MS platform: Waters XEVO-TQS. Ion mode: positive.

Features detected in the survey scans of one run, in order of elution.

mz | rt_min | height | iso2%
163.873 | 6.06 | 2.1e6 | -
279.280 | 6.06 | 1.3e6 | -
296.626 | 6.06 | 1.3e6 | -
180.195 | 6.06 | 1.3e6 | -
181.988 | 6.12 | 2.8e6 | -
119.195 | 6.12 | 1.3e6 | -
367.100 | 6.12 | 1.0e6 | -
269.167 | 6.12 | 9.8e5 | -
218.792 | 6.17 | 1.6e6 | -
184.996 | 6.17 | 8.6e5 | -
366.972 | 6.22 | 1.5e6 | -
269.039 | 6.22 | 1.2e6 | -
367.036 | 6.22 | 6.6e5 | -
268.911 | 6.28 | 1.4e6 | -
163.617 | 6.28 | 8.6e5 | -
268.527 | 6.28 | 7.6e5 | -
422.211 | 6.33 | 1.2e6 | -
144.543 | 6.33 | 1.2e6 | -
254.637 | 6.33 | 7.4e5 | -
278.576 | 6.38 | 1.2e6 | -
395.135 | 6.43 | 1.6e6 | -
421.699 | 6.43 | 1.6e6 | -
268.975 | 6.43 | 1.2e6 | -
432.772 | 6.49 | 1.1e6 | -
250.476 | 6.49 | 1.1e6 | -
395.391 | 6.49 | 9.6e5 | -
119.131 | 6.49 | 8.8e5 | -
268.591 | 6.49 | 8.5e5 | -
422.339 | 6.49 | 7.7e5 | -
179.683 | 6.49 | 7.3e5 | -
422.083 | 6.54 | 1.3e6 | -
278.960 | 6.54 | 1.2e6 | -
144.863 | 6.54 | 1.0e6 | -
118.811 | 6.54 | 9.8e5 | -
118.875 | 6.59 | 1.3e6 | -
514.767 | 6.59 | 8.0e5 | -
250.540 | 6.64 | 7.3e5 | -
432.644 | 6.64 | 7.2e5 | -
180.195 | 6.64 | 6.8e5 | -
179.811 | 6.64 | 6.5e5 | -
267.887 | 6.70 | 7.7e5 | -
144.735 | 6.75 | 1.3e6 | -
367.100 | 6.75 | 1.2e6 | -
163.809 | 6.75 | 9.4e5 | -
252.461 | 6.75 | 9.0e5 | -
267.759 | 6.75 | 7.8e5 | -
514.831 | 6.75 | 6.6e5 | -
432.516 | 6.80 | 4.9e5 | -
269.487 | 6.80 | 4.7e5 | -
514.639 | 6.86 | 1.4e6 | -
366.844 | 6.91 | 1.2e6 | -
394.559 | 6.91 | 1.2e6 | -
492.748 | 6.91 | 5.4e5 | -
466.056 | 6.91 | 5.3e5 | -
269.679 | 6.91 | 4.9e5 | -
466.184 | 6.96 | 7.9e5 | -
178.531 | 6.96 | 7.2e5 | -
163.745 | 6.96 | 6.4e5 | -
395.199 | 7.07 | 1.0e6 | -
432.900 | 7.07 | 7.8e5 | -
149.791 | 7.07 | 6.8e5 | -
268.463 | 7.12 | 1.1e6 | -
268.847 | 7.12 | 9.2e5 | -
394.815 | 7.17 | 1.5e6 | -
158.112 | 7.17 | 1.4e6 | -
278.704 | 7.22 | 1.1e6 | -
267.631 | 7.22 | 7.7e5 | -
466.120 | 7.22 | 7.6e5 | -
358.906 | 7.22 | 4.4e5 | -
358.778 | 7.28 | 6.8e5 | -
433.092 | 7.28 | 5.1e5 | -
157.472 | 7.28 | 5.0e5 | -
432.708 | 7.28 | 4.7e5 | -
118.811 | 7.33 | 1.2e6 | -
492.876 | 7.33 | 6.0e5 | -
269.039 | 7.38 | 1.4e6 | -
422.019 | 7.38 | 1.3e6 | -
395.839 | 7.38 | 9.2e5 | -
198.886 | 7.38 | 6.9e5 | -
514.447 | 7.38 | 6.5e5 | -
422.915 | 7.38 | 5.3e5 | -
422.467 | 7.38 | 5.0e5 | -
432.452 | 7.38 | 4.4e5 | -
395.967 | 7.44 | 6.6e5 | -
466.248 | 7.44 | 5.3e5 | -
466.056 | 7.49 | 8.0e5 | -
432.836 | 7.49 | 7.8e5 | -
118.939 | 7.49 | 6.4e5 | -
118.875 | 7.54 | 9.4e5 | -
422.979 | 7.54 | 7.8e5 | -
432.964 | 7.54 | 7.6e5 | -
432.772 | 7.59 | 8.2e5 | -
358.971 | 7.59 | 5.9e5 | -
144.991 | 7.59 | 5.7e5 | -
138.718 | 7.59 | 5.3e5 | -
423.107 | 7.65 | 1.1e6 | -
492.940 | 7.65 | 9.8e5 | -
370.236 | 7.65 | 4.1e5 | -
515.023 | 7.70 | 1.4e6 | -
268.719 | 7.70 | 9.1e5 | -
